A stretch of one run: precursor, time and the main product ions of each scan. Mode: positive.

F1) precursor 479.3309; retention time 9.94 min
98.9834 = 1.00, 267.1773 = 0.42, 311.1379 = 0.36, 103.9172 = 0.27, 124.9411 = 0.27, 106.9672 = 0.25, 465.3467 = 0.24, 173.9528 = 0.22, 422.2364 = 0.21, 149.0932 = 0.20, 219.1409 = 0.20, 418.9893 = 0.20, 183.0938 = 0.19, 312.1169 = 0.19, 437.3408 = 0.19, 436.3697 = 0.18, 82.9374 = 0.18, 182.8920 = 0.17, 309.1406 = 0.17, 294.0068 = 0.16, 421.1843 = 0.15, 212.0127 = 0.14, 212.1980 = 0.14, 433.2088 = 0.14, 460.8245 = 0.14

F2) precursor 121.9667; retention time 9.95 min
121.9639 = 1.00, 94.0650 = 0.26, 92.9864 = 0.17

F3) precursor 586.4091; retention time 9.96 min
586.4117 = 1.00, 584.4016 = 0.14, 584.8696 = 0.14, 472.1649 = 0.11, 281.2736 = 0.10, 158.9623 = 0.10, 380.2574 = 0.09, 303.0515 = 0.08, 201.0377 = 0.08, 583.8693 = 0.08, 186.1240 = 0.08, 520.8206 = 0.08, 168.9989 = 0.07, 176.1329 = 0.07, 446.0939 = 0.07, 270.8980 = 0.07, 351.2451 = 0.07, 565.8918 = 0.07, 583.8031 = 0.07, 381.2335 = 0.06, 584.5351 = 0.06, 135.0044 = 0.06, 251.0027 = 0.06, 314.9532 = 0.06, 252.9336 = 0.05, 351.1576 = 0.05, 418.9445 = 0.05, 539.5393 = 0.05, 542.9399 = 0.05, 582.8942 = 0.05, 283.2445 = 0.05, 584.4861 = 0.05, 82.9444 = 0.05, 218.9243 = 0.05, 331.1756 = 0.05, 351.0555 = 0.05

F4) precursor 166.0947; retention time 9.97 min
166.0968 = 1.00, 124.0870 = 0.79, 125.0899 = 0.06, 125.0628 = 0.06, 148.0842 = 0.04, 83.0599 = 0.04, 150.0798 = 0.04, 123.9596 = 0.03, 122.0896 = 0.02, 149.0827 = 0.02, 81.0410 = 0.02, 107.0603 = 0.02

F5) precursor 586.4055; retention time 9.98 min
586.4070 = 1.00, 583.9336 = 0.10, 584.3909 = 0.08, 513.2386 = 0.08, 226.9554 = 0.07, 386.9690 = 0.06, 332.2597 = 0.06, 316.9637 = 0.06, 584.4413 = 0.06, 211.9974 = 0.05, 137.0694 = 0.05, 344.9717 = 0.05, 581.4589 = 0.05, 87.0413 = 0.05, 191.0855 = 0.05, 390.3782 = 0.04, 266.2172 = 0.04, 168.9134 = 0.04, 345.2019 = 0.04, 456.1295 = 0.04, 584.5298 = 0.04, 176.0638 = 0.04, 251.0219 = 0.04, 436.3703 = 0.04, 451.1634 = 0.04, 582.8796 = 0.04, 583.4424 = 0.04, 563.5487 = 0.04, 439.0355 = 0.04, 447.4373 = 0.04, 527.1772 = 0.03, 583.3120 = 0.03

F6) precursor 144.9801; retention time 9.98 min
121.9659 = 1.00, 144.9816 = 0.43, 131.9608 = 0.26, 122.9653 = 0.04, 85.0336 = 0.02, 123.9658 = 0.02

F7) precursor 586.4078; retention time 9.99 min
586.4074 = 1.00, 584.4266 = 0.21, 152.1215 = 0.10, 152.0849 = 0.09, 311.2887 = 0.09, 280.2727 = 0.08, 369.9637 = 0.08, 543.3582 = 0.08, 582.9091 = 0.08, 583.4787 = 0.08, 190.8983 = 0.07, 222.9637 = 0.07, 140.0709 = 0.07, 243.1734 = 0.07, 343.1336 = 0.07, 449.1852 = 0.07, 584.8817 = 0.07, 352.8950 = 0.06, 583.9933 = 0.06, 331.2837 = 0.06, 419.0165 = 0.06, 192.9238 = 0.06, 214.0989 = 0.05, 393.2414 = 0.05, 503.0386 = 0.05, 518.9596 = 0.05, 547.3320 = 0.05, 583.8779 = 0.05

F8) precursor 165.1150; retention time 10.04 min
124.0868 = 1.00, 165.1147 = 0.99, 148.0954 = 0.10, 108.0435 = 0.09, 149.0964 = 0.07, 122.0730 = 0.06, 123.0890 = 0.06, 124.0461 = 0.05

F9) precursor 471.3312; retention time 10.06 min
471.3312 = 1.00, 233.0251 = 0.14, 469.2464 = 0.14, 333.0960 = 0.10, 148.0136 = 0.09, 468.5421 = 0.09, 213.9168 = 0.08, 422.9725 = 0.08, 90.9768 = 0.07, 403.2411 = 0.07, 469.3521 = 0.06, 211.0343 = 0.06, 278.0420 = 0.06, 469.3827 = 0.06, 453.3103 = 0.06, 467.5436 = 0.06, 415.2180 = 0.05, 468.2703 = 0.05, 288.2014 = 0.05, 330.1121 = 0.05, 469.3132 = 0.05

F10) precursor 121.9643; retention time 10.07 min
121.9650 = 1.00, 122.0702 = 0.35, 121.0758 = 0.28, 122.0963 = 0.26

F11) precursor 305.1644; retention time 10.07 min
91.0530 = 1.00, 168.0385 = 0.52, 151.0155 = 0.45, 213.2410 = 0.42, 258.0053 = 0.42, 303.1392 = 0.41, 303.1783 = 0.27, 212.2344 = 0.26, 214.9982 = 0.26, 236.9716 = 0.25, 121.0996 = 0.23, 264.2261 = 0.23, 190.0151 = 0.22, 136.0003 = 0.16, 152.0155 = 0.16, 289.1254 = 0.16, 303.1066 = 0.15

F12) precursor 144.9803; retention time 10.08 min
121.9662 = 1.00, 131.9604 = 0.20, 144.9814 = 0.15, 85.0389 = 0.06, 103.0549 = 0.03, 104.0456 = 0.02, 118.0672 = 0.02

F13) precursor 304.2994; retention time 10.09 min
190.0194 = 1.00, 212.9307 = 0.33, 91.0528 = 0.31, 258.0094 = 0.30, 235.0877 = 0.26, 215.0858 = 0.25, 135.0073 = 0.23, 168.0362 = 0.23, 212.2496 = 0.23, 238.1162 = 0.23, 181.0622 = 0.22, 302.2806 = 0.21, 170.0333 = 0.18, 221.0790 = 0.18

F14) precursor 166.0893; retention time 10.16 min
124.0870 = 1.00, 125.0848 = 0.19, 83.0610 = 0.15, 125.0679 = 0.11, 107.0610 = 0.06, 147.0933 = 0.06, 149.0866 = 0.05, 84.0430 = 0.05, 106.0690 = 0.05, 108.0820 = 0.04, 123.0963 = 0.04, 124.1107 = 0.04

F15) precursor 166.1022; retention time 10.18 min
124.0867 = 1.00, 148.0827 = 0.13, 84.0414 = 0.12, 107.0638 = 0.04, 124.0126 = 0.04, 125.0897 = 0.04, 139.0903 = 0.03, 125.0686 = 0.03, 149.0708 = 0.03

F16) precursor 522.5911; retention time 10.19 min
522.5984 = 1.00, 479.3250 = 0.52, 90.9772 = 0.10, 216.9230 = 0.10, 226.9461 = 0.08, 520.5745 = 0.07, 150.9734 = 0.07, 354.9734 = 0.07, 480.3267 = 0.07, 385.9411 = 0.07, 227.2011 = 0.06, 328.9358 = 0.06, 352.8951 = 0.06, 479.2353 = 0.06, 520.3021 = 0.06, 453.3822 = 0.06, 219.0041 = 0.06, 194.9397 = 0.05, 140.0689 = 0.05, 316.9754 = 0.05, 361.8469 = 0.05, 404.1808 = 0.05, 482.9940 = 0.05, 202.9845 = 0.05, 338.9568 = 0.05, 519.4433 = 0.05, 385.1579 = 0.04, 447.7818 = 0.04, 345.2041 = 0.04, 399.2765 = 0.04

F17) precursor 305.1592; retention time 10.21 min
305.1557 = 1.00, 91.0538 = 0.17, 190.0137 = 0.10, 213.2438 = 0.10, 170.0255 = 0.08, 168.0375 = 0.05, 181.0563 = 0.05, 169.0414 = 0.05, 212.2398 = 0.04, 171.9963 = 0.04, 191.0670 = 0.04, 151.0084 = 0.04, 87.9785 = 0.03, 240.9501 = 0.03

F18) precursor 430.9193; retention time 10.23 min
226.9496 = 1.00, 429.2819 = 0.32, 158.9576 = 0.14, 429.3220 = 0.13, 361.1555 = 0.12, 428.7295 = 0.11, 428.2430 = 0.11, 227.9583 = 0.11, 305.9755 = 0.10, 149.1288 = 0.09, 286.9843 = 0.09, 428.3004 = 0.08, 98.9838 = 0.08, 90.9771 = 0.07, 295.0916 = 0.07, 226.9157 = 0.06, 162.9953 = 0.06, 294.9167 = 0.06, 213.9348 = 0.06, 429.2173 = 0.05, 227.1152 = 0.05, 323.7916 = 0.05

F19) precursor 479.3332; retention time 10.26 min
124.9357 = 1.00, 311.1308 = 0.74, 343.2252 = 0.57, 462.4241 = 0.48, 341.1099 = 0.46, 104.0050 = 0.44, 359.2193 = 0.44, 408.9507 = 0.37, 158.9658 = 0.35, 98.9860 = 0.33

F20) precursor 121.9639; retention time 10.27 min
121.9654 = 1.00, 122.0706 = 0.20, 122.0941 = 0.14, 121.7598 = 0.05

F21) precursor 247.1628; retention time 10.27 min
124.0857 = 1.00, 247.1640 = 0.30, 125.0888 = 0.18, 148.0832 = 0.09, 232.2067 = 0.09, 122.0808 = 0.09, 176.0964 = 0.08, 207.1049 = 0.08, 165.1133 = 0.07, 107.9650 = 0.07, 163.1196 = 0.06

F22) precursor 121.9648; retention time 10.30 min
121.9639 = 1.00, 122.0946 = 0.63, 121.0760 = 0.34, 121.9434 = 0.17, 122.0672 = 0.14, 121.1359 = 0.12

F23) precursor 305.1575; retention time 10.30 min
305.1589 = 1.00, 168.0406 = 0.25, 258.0083 = 0.12, 170.0302 = 0.11, 303.3027 = 0.10, 147.0089 = 0.09, 166.8556 = 0.08, 91.0527 = 0.07, 243.1218 = 0.07, 92.0577 = 0.06, 191.0982 = 0.05, 212.2355 = 0.05, 213.2380 = 0.05, 125.0290 = 0.04, 258.9956 = 0.04, 303.1084 = 0.04, 104.0078 = 0.04

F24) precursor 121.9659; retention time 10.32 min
121.9647 = 1.00, 82.0644 = 0.10, 117.0946 = 0.08

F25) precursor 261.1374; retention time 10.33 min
90.9760 = 1.00, 204.0943 = 0.55, 174.0961 = 0.48, 212.0153 = 0.40, 173.9930 = 0.37

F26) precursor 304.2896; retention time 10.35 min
212.2366 = 1.00, 191.0161 = 0.86, 190.0240 = 0.73, 82.0269 = 0.70, 91.0499 = 0.57, 233.8086 = 0.52, 104.0087 = 0.50, 175.0930 = 0.50, 90.9772 = 0.45, 247.0912 = 0.45, 259.0081 = 0.45, 151.0115 = 0.43, 213.2398 = 0.43, 87.9794 = 0.41, 113.0654 = 0.41, 168.0423 = 0.41, 170.0264 = 0.36, 236.9932 = 0.36, 169.0354 = 0.32, 257.9997 = 0.30, 302.3099 = 0.29

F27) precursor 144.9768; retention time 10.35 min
121.9652 = 1.00, 144.9798 = 0.29, 131.9617 = 0.22, 123.9612 = 0.04, 133.9596 = 0.03

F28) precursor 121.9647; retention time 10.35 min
121.9665 = 1.00, 122.0983 = 0.39, 122.0676 = 0.14, 121.0796 = 0.13

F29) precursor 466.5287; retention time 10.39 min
90.9748 = 1.00, 464.1090 = 0.50, 177.0519 = 0.44, 421.2773 = 0.44, 464.2865 = 0.44, 297.0817 = 0.43, 449.9922 = 0.43, 228.2051 = 0.41, 227.1904 = 0.37, 205.1911 = 0.36, 261.1031 = 0.36, 449.2602 = 0.34, 147.0105 = 0.33, 382.8503 = 0.31, 186.0022 = 0.30, 350.0620 = 0.30, 464.2431 = 0.30, 190.0134 = 0.29, 410.1073 = 0.29, 226.9483 = 0.27, 284.2330 = 0.27, 427.6514 = 0.27, 465.0099 = 0.26, 413.7109 = 0.23, 419.0022 = 0.23

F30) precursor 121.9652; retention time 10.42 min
121.9666 = 1.00, 122.0946 = 0.69, 122.0622 = 0.20, 121.0490 = 0.20

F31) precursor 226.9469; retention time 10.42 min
90.9770 = 1.00, 158.9655 = 0.43, 197.0974 = 0.04, 97.0967 = 0.04, 198.1129 = 0.04, 202.0313 = 0.04, 184.0224 = 0.03, 141.0834 = 0.03

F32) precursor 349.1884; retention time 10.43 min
349.1834 = 1.00, 309.0912 = 0.12, 165.1622 = 0.09, 193.0835 = 0.07, 125.1044 = 0.07, 333.2677 = 0.07, 222.9765 = 0.05, 347.1275 = 0.05, 227.1977 = 0.05, 237.1044 = 0.04, 347.1870 = 0.04, 227.0340 = 0.04, 347.1625 = 0.04

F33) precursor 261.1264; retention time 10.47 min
261.1299 = 1.00, 126.0319 = 0.11, 132.9825 = 0.06, 245.1497 = 0.06, 189.0137 = 0.05, 242.1627 = 0.04

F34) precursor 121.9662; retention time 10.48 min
121.9682 = 1.00, 110.4077 = 0.33

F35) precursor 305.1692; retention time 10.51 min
168.0371 = 1.00, 190.0174 = 0.87, 212.2346 = 0.59, 90.9726 = 0.53, 91.0531 = 0.52, 147.0181 = 0.46, 151.0099 = 0.41, 257.9966 = 0.38, 303.1442 = 0.36, 170.0280 = 0.34, 135.0005 = 0.27, 87.9781 = 0.19, 104.0087 = 0.17, 169.0289 = 0.17

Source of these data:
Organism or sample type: Homo sapiens
Mass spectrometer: maXis impact HD
Material: stool (fecal swab)
Extract: 90% ethanol-water
Method: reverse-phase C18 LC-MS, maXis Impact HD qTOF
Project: American Gut Phase 1 - Metabolomics
